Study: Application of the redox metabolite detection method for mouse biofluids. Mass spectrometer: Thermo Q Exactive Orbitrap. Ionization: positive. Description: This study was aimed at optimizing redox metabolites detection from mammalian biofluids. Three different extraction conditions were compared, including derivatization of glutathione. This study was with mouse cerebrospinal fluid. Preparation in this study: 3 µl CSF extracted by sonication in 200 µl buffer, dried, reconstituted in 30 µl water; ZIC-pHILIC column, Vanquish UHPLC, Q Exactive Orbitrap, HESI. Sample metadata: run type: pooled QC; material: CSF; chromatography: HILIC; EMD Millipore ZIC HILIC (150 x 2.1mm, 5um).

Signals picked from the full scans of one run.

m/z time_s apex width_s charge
321.005 537 2.0e4 24 -
539.162 537 2.0e4 19 -
182.024 537 1.9e4 41 -
808.019 537 1.9e4 15 -
136.112 537 1.9e4 17 -
220.199 537 1.8e4 42 -
326.146 537 1.7e4 21 -
114.066 537 1.4e4 11 -
386.073 538 3.1e4 13 -
94.062 538 2.4e4 9 -
262.006 538 2.2e4 15 -
137.025 538 1.9e4 79 -
227.127 538 1.6e4 20 -
196.133 538 1.5e4 15 -
397.986 538 1.4e4 9 -
400.254 538 1.4e4 7 -
571.081 540 3.0e4 24 -
390.010 540 2.8e4 21 -
432.044 540 2.8e4 16 -
121.101 540 2.3e4 74 -
154.134 540 2.1e4 90 -
396.014 540 1.7e4 12 -
125.107 540 1.5e4 9 -
154.086 541 3.1e4 45 -
281.029 541 2.3e4 16 -
379.975 541 2.2e4 15 -
274.023 541 2.1e4 12 -
126.091 541 1.9e4 19 -
244.190 541 1.8e4 12 -
180.086 543 3.0e4 50 -
376.016 543 2.7e4 18 -
236.072 543 2.6e4 18 -
191.066 543 2.4e4 22 -
189.123 543 2.1e4 18 -
128.070 543 1.9e4 9 -
111.055 543 1.8e4 65 -
148.004 544 3.0e4 13 -
210.061 544 3.0e4 24 -
314.011 544 2.9e4 12 -
159.065 544 2.8e4 13 -
